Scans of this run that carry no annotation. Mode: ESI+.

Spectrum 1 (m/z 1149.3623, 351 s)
[758.568;100, 780.547;88, 184.073;65, 781.551;44, 759.566;43, 721.475;28, 598.489;15, 880.462;14, 782.549;14, 723.483;11, 788.558;9, 597.510;9, 751.569;8, 724.477;6]

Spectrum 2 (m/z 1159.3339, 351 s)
[780.552;100, 781.556;54, 184.071;46, 782.554;31, 597.481;22, 758.560;20, 721.475;20, 576.507;17, 806.582;14, 784.592;13, 759.562;8, 760.594;7, 808.571;6, 888.468;6]

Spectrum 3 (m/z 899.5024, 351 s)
[324.997;100, 780.552;86, 781.555;61, 326.001;33, 899.502;27, 281.006;21, 597.490;20, 184.071;19, 323.003;19, 305.981;17, 782.566;17, 315.014;16, 575.485;14, 830.557;13]

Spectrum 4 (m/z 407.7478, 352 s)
[339.156;100, 215.032;82, 337.158;79, 172.987;71, 405.156;64, 271.019;62, 223.079;60, 184.063;57, 339.183;57, 340.178;57, 151.013;56, 174.992;56, 377.177;56, 208.924;54]

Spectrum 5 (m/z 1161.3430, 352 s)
[780.551;100, 781.559;62, 184.071;41, 721.479;26, 782.563;18, 758.572;16, 806.572;16, 759.572;15, 784.581;13, 597.475;12, 804.556;9, 807.548;9, 722.448;8, 576.508;6]

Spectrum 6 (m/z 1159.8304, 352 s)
[780.550;100, 781.553;62, 758.571;47, 184.071;38, 806.574;24, 782.553;17, 598.488;13, 759.577;13, 784.584;12, 807.581;11, 721.469;11, 722.482;8, 783.571;8, 785.604;8]

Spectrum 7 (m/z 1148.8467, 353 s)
[780.552;100, 758.567;55, 781.550;49, 184.073;46, 759.571;19, 759.601;16, 597.487;15, 721.479;12, 782.551;9, 788.558;7, 880.478;6, 1044.387;6, 185.076;6, 722.472;6]

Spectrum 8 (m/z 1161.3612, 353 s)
[780.551;100, 781.554;45, 184.074;23, 782.564;22, 758.561;21, 597.485;19, 759.560;16, 721.477;16, 722.470;10, 805.551;8, 806.573;8, 478.332;8, 784.592;6, 502.325;6]

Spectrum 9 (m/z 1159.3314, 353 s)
[780.554;100, 781.554;66, 184.072;52, 758.566;25, 759.576;24, 721.470;18, 146.983;17, 782.563;11, 806.580;11, 804.546;10, 722.480;10, 597.500;9, 788.551;9, 806.522;9]

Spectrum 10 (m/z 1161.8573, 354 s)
[780.551;100, 781.556;38, 184.072;33, 758.571;19, 782.555;14, 721.470;12, 759.571;11, 806.560;11, 597.484;10, 784.580;9, 598.484;7, 785.600;5, 807.577;5, 722.474;4]

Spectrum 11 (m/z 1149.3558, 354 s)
[780.550;100, 184.072;72, 758.570;60, 759.575;41, 781.564;38, 597.484;19, 721.485;16, 760.567;14, 782.548;11, 784.575;11, 788.561;9, 758.503;8, 788.027;7, 761.585;6]

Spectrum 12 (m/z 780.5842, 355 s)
[184.072;100, 721.478;14, 597.487;14, 146.980;10, 598.491;7, 722.479;6, 575.504;6]

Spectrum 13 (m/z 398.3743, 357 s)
[338.339;100, 321.313;40, 379.313;38, 339.341;31, 303.305;23, 368.218;20, 304.315;18, 97.099;14, 135.117;13, 379.173;12, 211.221;11, 333.184;11, 237.211;10, 154.136;8]

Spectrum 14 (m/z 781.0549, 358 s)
[184.072;100, 721.478;16, 597.486;14, 146.980;6, 575.507;6, 722.480;6, 598.491;5, 185.074;4]

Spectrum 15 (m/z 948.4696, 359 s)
[780.552;100, 781.553;33, 721.480;25, 782.559;24, 597.487;16, 806.573;14, 722.470;11, 723.492;7, 807.574;7, 575.500;7, 146.980;6, 598.496;6, 599.323;5, 804.550;5]

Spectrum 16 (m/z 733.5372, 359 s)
[184.072;100, 730.600;9, 161.839;4, 375.802;3]

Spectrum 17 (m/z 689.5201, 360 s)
[689.519;100, 419.348;17, 193.118;15, 687.487;14, 687.431;12, 686.440;12, 651.308;12, 220.957;11, 449.121;11, 526.408;10, 646.406;10, 686.570;10, 242.184;10, 368.822;10]

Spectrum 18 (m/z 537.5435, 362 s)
[282.277;100, 537.538;57, 281.296;33, 299.307;27, 283.285;13, 300.309;11, 282.321;7, 219.003;5, 535.422;5, 371.971;5, 457.422;5, 491.810;5, 501.830;5, 454.971;5]

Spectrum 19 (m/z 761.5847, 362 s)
[184.072;100, 758.570;34, 759.574;22, 185.075;7]

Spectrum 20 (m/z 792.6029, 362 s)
[184.072;100, 185.075;9, 780.542;6, 789.551;6, 788.544;5, 730.500;5, 781.552;4, 502.330;4, 729.484;4, 788.664;3, 478.334;3]

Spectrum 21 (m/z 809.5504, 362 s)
[184.072;100, 806.568;43, 807.570;31, 623.500;10, 747.489;10, 146.981;9, 185.074;8, 748.489;7, 601.519;6, 624.504;5, 805.551;5]

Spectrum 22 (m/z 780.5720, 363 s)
[184.072;100, 721.479;15, 597.485;13, 146.980;9, 722.486;5, 598.485;5, 575.508;4, 185.074;4]

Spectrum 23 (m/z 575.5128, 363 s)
[575.513;100, 573.494;26, 294.242;12, 82.943;9, 218.919;9, 573.390;8, 125.135;8, 257.099;7, 293.210;7, 381.292;7, 479.338;7, 340.184;7, 205.079;7, 351.029;7]

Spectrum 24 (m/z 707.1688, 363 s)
[707.171;100, 184.072;19, 373.101;8, 299.058;6, 356.071;6, 372.110;5, 703.574;5, 371.105;5, 375.098;5, 357.074;5, 223.063;4, 447.122;4, 364.272;4, 431.081;4]

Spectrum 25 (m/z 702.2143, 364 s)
[355.068;100, 371.102;54, 184.072;50, 445.116;37, 297.083;35, 429.087;32, 223.062;31, 299.055;27, 357.065;27, 281.050;26, 359.025;26, 372.102;25, 446.118;23, 266.997;22]

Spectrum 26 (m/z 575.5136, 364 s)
[575.510;100, 573.496;69, 377.226;11, 353.269;10, 401.043;9, 468.160;9, 573.390;9, 312.161;8, 549.248;8, 572.919;8, 237.107;7, 213.178;7, 211.141;6, 337.167;6]

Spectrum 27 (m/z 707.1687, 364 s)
[707.169;100, 184.071;14, 355.069;7, 357.067;5, 705.593;5, 339.286;5, 225.040;4, 223.063;4, 356.072;3, 431.082;3, 432.089;3, 300.062;3, 373.098;3, 343.013;3]

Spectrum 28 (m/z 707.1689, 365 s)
[707.167;100, 184.073;20, 357.068;8, 355.074;8, 447.122;7, 371.099;7, 373.100;7, 223.058;6, 445.114;4, 705.603;4, 356.064;4, 372.099;4, 651.384;3, 703.583;3]

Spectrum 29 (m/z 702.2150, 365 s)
[184.072;100, 371.100;57, 355.068;45, 339.287;31, 429.085;31, 223.064;23, 285.008;22, 372.105;17, 299.062;16, 373.094;14, 356.068;13, 445.127;12, 359.027;12, 281.050;12]

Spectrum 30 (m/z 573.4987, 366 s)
[573.497;100, 403.968;6, 571.433;6, 571.363;6, 236.232;5, 478.336;5, 462.047;5, 496.682;4, 125.042;4, 529.473;4, 456.972;4, 571.471;4, 571.398;4, 262.834;3]

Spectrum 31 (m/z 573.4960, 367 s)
[573.497;100, 358.935;5, 280.059;5, 527.215;4, 487.374;4, 184.886;3, 437.862;3, 460.795;3, 557.512;3, 228.844;3, 233.917;3, 398.766;3, 570.489;3, 381.301;3]

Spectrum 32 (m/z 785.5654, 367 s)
[184.072;100, 782.565;7, 185.074;7, 781.560;6, 783.572;4]

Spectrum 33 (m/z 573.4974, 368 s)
[573.498;100, 413.302;6, 178.086;5, 243.094;5, 387.829;5, 496.413;5, 507.194;4, 571.325;4, 320.829;4, 513.386;4, 485.700;3, 529.670;3, 407.049;3, 284.818;3]

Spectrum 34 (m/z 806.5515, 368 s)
[184.072;100, 623.498;26, 747.498;23, 804.550;19, 624.502;12, 146.980;10, 748.501;8, 780.561;6, 749.514;5, 622.484;5, 185.076;4, 602.518;4, 621.486;4, 745.482;3]

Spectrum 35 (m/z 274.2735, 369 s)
[274.274;100, 147.115;9, 218.865;6]

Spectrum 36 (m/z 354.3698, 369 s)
[354.367;100, 184.072;17, 154.057;16, 167.034;12, 189.011;11, 329.922;10, 284.293;10, 313.182;9, 83.061;9, 265.101;8, 281.136;7, 331.300;5]

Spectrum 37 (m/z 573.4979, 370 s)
[573.497;100, 335.220;6, 192.897;4, 478.328;4, 455.307;4, 127.072;4, 417.300;4, 293.209;4, 467.239;4, 537.445;4, 339.223;3, 310.874;3, 400.226;3, 247.162;3]

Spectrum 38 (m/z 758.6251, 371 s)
[184.072;100, 185.074;5]

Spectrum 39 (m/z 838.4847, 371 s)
[780.552;100, 184.071;46, 781.543;29, 722.478;28, 597.478;18, 721.480;17, 782.561;16, 835.620;13, 575.503;12, 834.610;12, 598.483;10, 146.984;10, 478.321;9, 781.602;8]

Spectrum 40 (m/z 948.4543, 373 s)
[780.552;100, 781.564;35, 782.556;28, 806.574;18, 575.508;11, 946.484;9, 598.491;9, 890.520;7, 602.521;7, 146.982;7, 134.049;6, 184.071;6, 690.684;6, 721.469;6]

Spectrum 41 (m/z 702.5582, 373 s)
[184.073;100, 339.290;63, 702.552;18, 340.290;16, 364.268;15, 562.530;11, 452.718;10, 313.259;10, 462.297;9, 185.076;9, 313.286;9, 575.236;9, 283.264;8, 295.099;8]

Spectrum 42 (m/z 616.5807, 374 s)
[616.581;100, 540.014;21, 559.508;20, 309.953;18, 413.972;18, 212.914;14, 289.938;14, 327.968;12, 243.944;12, 354.946;12, 290.925;11, 400.735;11, 108.044;11, 301.208;10]

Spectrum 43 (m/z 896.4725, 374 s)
[780.553;100, 325.002;29, 781.553;22, 146.979;17, 598.484;13, 722.485;13, 478.322;11, 799.417;11, 278.995;10, 723.486;10, 304.016;10, 468.816;9, 569.284;9, 732.549;9]

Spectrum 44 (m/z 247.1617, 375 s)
[124.086;100, 247.165;25, 165.114;23, 125.090;19, 206.138;12, 148.088;10, 235.904;7, 190.122;7, 80.948;7, 189.110;6, 245.266;5, 207.121;4, 126.137;3]

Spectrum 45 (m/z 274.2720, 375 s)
[274.274;100, 150.097;7, 257.255;6, 272.321;4, 215.857;4]

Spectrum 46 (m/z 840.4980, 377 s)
[780.558;100, 838.510;57, 721.480;41, 781.558;38, 840.507;34, 597.477;19, 722.477;17, 783.554;17, 782.542;16, 146.981;15, 575.514;11, 657.539;9, 194.994;9, 523.329;8]

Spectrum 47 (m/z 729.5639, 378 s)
[685.435;100, 184.075;52, 337.273;36, 686.448;33, 339.290;31, 392.293;15, 687.450;13, 340.289;12, 109.100;10, 393.265;9, 115.960;9, 101.072;8, 656.068;8, 705.010;7]

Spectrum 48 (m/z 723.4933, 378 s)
[685.439;100, 686.447;71, 607.404;22, 663.445;19, 721.546;15, 339.288;14, 223.880;12, 146.980;12, 390.272;11, 184.074;10, 664.458;10, 721.652;10, 310.837;9, 585.506;9]

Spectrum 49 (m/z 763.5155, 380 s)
[184.072;100, 759.576;26, 760.580;23, 185.075;20, 186.075;6, 761.581;5, 101.069;4]

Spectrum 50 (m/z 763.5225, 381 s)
[184.072;100, 759.576;22, 760.579;22, 185.076;21, 761.582;8, 101.070;6, 186.077;5, 124.996;4]

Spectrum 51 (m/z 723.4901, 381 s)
[685.439;100, 686.440;27, 663.448;16, 607.396;9, 551.319;8, 664.464;7, 495.264;6, 687.437;5, 608.385;5]

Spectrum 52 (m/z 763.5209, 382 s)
[184.072;100, 185.075;22, 760.576;21, 759.577;20, 101.071;8, 761.581;8, 186.075;7]

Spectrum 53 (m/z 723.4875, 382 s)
[685.437;100, 686.437;34, 663.451;12, 664.460;8, 495.267;8, 687.440;7, 551.326;5, 552.329;5, 184.074;4, 607.394;4, 439.206;3, 608.394;3, 337.272;3]

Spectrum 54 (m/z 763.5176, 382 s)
[184.072;100, 759.573;37, 760.575;36, 101.070;15, 185.075;13, 761.585;8, 186.075;5]

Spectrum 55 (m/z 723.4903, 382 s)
[685.436;100, 686.439;30, 663.458;12, 607.392;8, 687.448;6, 551.324;5, 552.331;5, 495.261;5, 664.466;4, 439.202;4, 608.402;3]

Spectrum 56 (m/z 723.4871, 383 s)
[685.437;100, 686.440;31, 663.454;25, 664.461;10, 607.396;6, 551.330;5, 687.444;4]

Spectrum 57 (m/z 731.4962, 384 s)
[687.442;100, 184.073;58, 686.442;39, 337.277;31, 339.281;23, 688.447;17, 729.591;16, 728.574;16, 392.289;12, 393.303;12, 460.274;11, 587.543;10, 117.957;9, 685.432;9]

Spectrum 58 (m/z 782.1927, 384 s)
[184.072;100, 780.551;35, 721.477;9, 597.484;8, 185.076;6, 782.187;5, 722.488;4, 146.981;4, 575.504;3, 598.485;3]

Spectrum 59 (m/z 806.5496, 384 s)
[184.072;100, 623.501;38, 747.493;32, 748.495;23, 146.982;19, 804.557;14, 624.505;14, 601.518;9, 625.504;8, 621.485;7, 185.073;6, 766.385;5, 749.487;4, 504.338;4]

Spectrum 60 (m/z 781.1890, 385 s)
[184.072;100, 781.189;24, 597.486;10, 721.481;10, 146.980;8, 722.484;5, 185.074;4, 575.498;4, 356.070;3]

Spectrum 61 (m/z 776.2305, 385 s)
[371.102;100, 355.068;74, 721.477;50, 597.485;43, 281.052;39, 223.062;31, 299.061;31, 184.072;26, 429.088;26, 146.980;25, 446.121;24, 359.022;23, 575.509;23, 372.101;17]

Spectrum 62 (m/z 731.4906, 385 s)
[687.447;100, 686.432;67, 337.273;41, 184.072;35, 688.446;30, 339.291;25, 728.569;21, 392.289;20, 729.559;18, 338.281;13, 390.275;13, 588.525;12, 588.558;12, 709.400;12]

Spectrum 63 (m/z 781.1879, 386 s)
[184.072;100, 781.188;39, 597.486;11, 721.481;10, 146.980;8, 371.098;5, 575.503;5, 598.487;5, 372.097;5, 722.483;4, 355.067;4, 373.098;3, 357.068;3]

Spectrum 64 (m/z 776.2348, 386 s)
[371.100;100, 355.068;94, 721.479;68, 597.483;55, 445.117;52, 372.102;44, 223.063;41, 299.062;39, 429.086;33, 146.980;32, 356.068;32, 575.505;30, 373.101;30, 446.120;29]

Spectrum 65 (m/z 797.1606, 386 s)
[184.072;100, 655.568;23, 794.580;14, 793.608;11, 656.561;11, 629.540;10, 722.487;9, 186.073;9, 685.443;7, 311.139;7, 670.909;6, 195.022;6, 597.478;6, 653.509;6]

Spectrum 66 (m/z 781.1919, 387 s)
[184.072;100, 781.187;19, 721.481;11, 597.488;8, 146.981;5, 185.077;4, 575.507;3, 371.101;3]

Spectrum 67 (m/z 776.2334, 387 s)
[721.475;100, 597.487;100, 355.069;78, 371.102;60, 598.487;44, 146.981;37, 429.092;33, 359.024;30, 445.121;29, 299.062;27, 372.103;27, 356.067;26, 575.498;25, 722.471;20]

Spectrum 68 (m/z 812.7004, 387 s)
[184.072;100, 264.269;26, 809.585;25, 808.577;17, 795.697;17, 810.607;16, 794.698;14, 633.635;11, 185.077;8, 794.637;8, 282.277;8, 634.640;8, 796.712;7, 153.104;7]

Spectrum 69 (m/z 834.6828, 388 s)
[834.676;100, 184.072;93, 780.555;66, 597.485;21, 781.565;20, 830.558;20, 771.489;19, 832.607;16, 741.959;14, 597.526;14, 780.435;13, 173.073;13, 721.474;13, 647.405;12]

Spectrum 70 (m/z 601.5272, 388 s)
[601.528;100, 557.504;17, 181.985;12, 599.300;12, 263.174;10, 557.194;10, 317.054;10, 599.504;9, 206.932;8, 371.820;7, 520.473;7, 555.940;7, 389.047;6, 104.990;6]

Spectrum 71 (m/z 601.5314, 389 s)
[601.524;100, 584.085;10, 135.000;9, 318.843;9, 599.421;9, 464.865;8, 210.985;8, 541.426;8, 334.962;7, 299.182;7, 213.980;7, 413.123;7, 370.312;6, 216.920;6]

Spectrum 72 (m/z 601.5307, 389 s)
[601.528;100, 599.542;13, 504.348;9, 535.256;8, 258.809;7, 166.059;6, 295.892;6, 569.407;6, 599.378;6, 80.940;6, 535.406;5, 336.990;5, 206.899;5, 278.792;5]

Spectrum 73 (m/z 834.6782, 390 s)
[184.071;100, 834.676;91, 780.553;35, 721.471;14, 781.537;10, 831.599;10, 598.495;10, 185.084;9, 597.484;8, 195.101;8, 672.494;8, 146.987;8, 649.512;8, 832.593;8]

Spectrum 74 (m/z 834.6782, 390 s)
[184.072;100, 834.678;66, 780.545;41, 832.576;17, 781.551;17, 597.472;10, 732.936;10, 721.473;7, 722.468;7, 626.715;7, 831.633;7, 235.243;6, 651.516;6, 678.981;6]

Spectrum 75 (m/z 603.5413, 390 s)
[601.528;100, 603.544;46, 325.276;9, 601.458;8, 600.554;8, 375.995;7, 129.939;6, 564.997;6, 242.094;5, 540.987;5, 545.444;5, 547.372;5, 205.195;5, 449.367;5]

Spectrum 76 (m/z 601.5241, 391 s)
[601.526;100, 133.985;11, 455.346;10, 599.386;9, 191.998;9, 340.200;9, 448.181;8, 514.254;8, 188.986;8, 265.275;8, 184.883;7, 256.817;7, 358.853;7, 424.701;7]

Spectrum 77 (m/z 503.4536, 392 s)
[503.454;100, 80.947;9, 135.968;7, 501.373;7, 430.078;6, 265.946;5, 279.849;5, 190.893;5, 362.090;5, 82.943;4, 378.997;4, 442.417;4, 413.898;4, 340.778;4]

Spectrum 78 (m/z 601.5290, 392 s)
[601.529;100, 226.071;6, 188.035;6, 598.410;6, 325.177;5, 427.039;5, 599.467;5, 478.339;5, 298.105;5, 180.976;5, 399.244;5, 189.973;5, 333.913;5, 266.854;4]

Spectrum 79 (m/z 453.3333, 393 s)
[453.337;100, 187.033;24, 270.900;17, 436.324;15, 166.123;14, 240.131;12, 235.062;11, 341.783;11, 318.797;10, 80.952;10, 313.231;10, 205.049;10, 436.412;10, 174.002;10]

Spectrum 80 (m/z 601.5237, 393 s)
[601.524;100, 598.247;12, 263.094;9, 269.131;8, 298.957;8, 167.058;8, 557.492;8, 423.832;7, 372.983;7, 208.887;7, 206.895;7, 491.186;7, 598.442;7, 96.920;6]

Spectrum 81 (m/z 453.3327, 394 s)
[453.334;100, 187.035;44, 451.219;11, 434.811;10, 205.045;10, 413.002;8, 80.948;8, 437.409;7, 443.817;7, 236.997;6, 432.429;6, 163.070;6, 426.804;6, 435.521;6]

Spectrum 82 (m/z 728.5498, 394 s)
[685.435;100, 337.275;48, 184.072;39, 392.287;36, 686.438;32, 588.538;19, 687.440;18, 587.542;18, 339.290;17, 461.295;15, 338.280;13, 149.121;12, 155.007;12, 82.945;11]

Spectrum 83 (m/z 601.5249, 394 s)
[601.523;100, 562.988;8, 599.546;8, 218.922;7, 126.135;6, 433.798;6, 285.069;6, 560.995;6, 178.996;6, 227.204;6, 253.139;6, 534.301;6, 281.827;5, 395.013;5]

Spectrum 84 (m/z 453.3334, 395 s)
[453.335;100, 187.038;51, 434.812;10, 381.781;10, 379.163;10, 377.222;8, 108.082;8, 389.992;8, 226.938;7, 307.798;7, 389.124;7, 419.221;7, 166.123;6, 231.092;6]

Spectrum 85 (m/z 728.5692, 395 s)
[685.444;100, 337.272;88, 686.440;66, 338.276;44, 392.292;36, 687.445;24, 725.550;22, 184.075;19, 587.560;17, 588.543;15, 198.862;12, 121.079;11, 307.298;11, 300.863;11]

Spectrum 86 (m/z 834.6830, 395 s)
[184.071;100, 834.676;88, 780.555;32, 832.569;15, 781.561;10, 831.587;7, 373.106;6, 811.672;6, 650.500;6, 776.602;6, 597.490;6, 507.427;5, 721.417;5, 548.972;5]

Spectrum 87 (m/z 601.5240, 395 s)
[601.525;100, 324.327;9, 315.192;8, 559.537;8, 190.905;8, 124.089;7, 385.863;7, 297.094;7, 599.493;7, 222.963;7, 485.386;6, 367.143;6, 149.020;6, 268.819;6]

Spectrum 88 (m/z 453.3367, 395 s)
[187.035;100, 453.333;79, 436.415;15, 80.950;11, 213.041;9, 264.268;9, 107.964;8, 329.718;8, 439.227;8, 205.048;8, 329.134;8, 443.828;8, 123.043;7, 188.041;7]

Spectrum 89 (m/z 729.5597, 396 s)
[685.440;100, 337.271;89, 339.285;42, 392.296;36, 686.452;36, 184.072;22, 393.295;20, 135.117;19, 338.282;19, 687.448;18, 726.140;14, 460.253;12, 667.472;12, 499.448;12]

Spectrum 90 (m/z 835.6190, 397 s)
[184.072;100, 780.560;25, 721.462;19, 832.593;16, 781.561;15, 185.075;12, 722.480;11, 833.566;9, 832.521;7, 772.519;6, 672.635;6, 101.093;5, 597.469;5, 599.683;5]

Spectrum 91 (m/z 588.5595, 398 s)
[588.553;100, 299.138;23, 205.031;19, 545.009;17, 181.050;16, 250.851;16, 586.286;15, 80.949;15, 221.876;15, 298.863;14, 187.925;14, 220.893;14, 90.974;13, 540.258;13]

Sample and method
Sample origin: Homo sapiens
Mass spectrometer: maXis
Preparation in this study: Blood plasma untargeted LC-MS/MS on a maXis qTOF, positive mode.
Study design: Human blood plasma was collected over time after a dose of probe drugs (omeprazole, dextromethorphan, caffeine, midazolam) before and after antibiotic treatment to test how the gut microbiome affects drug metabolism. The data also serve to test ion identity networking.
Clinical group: after antibiotics
Method: LC-MS/MS positive mode maXis
Time: 060 min after dosing
Treatment: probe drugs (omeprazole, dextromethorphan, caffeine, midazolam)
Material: blood plasma
Data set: INN - Drug Metabolism Blood
Keywords: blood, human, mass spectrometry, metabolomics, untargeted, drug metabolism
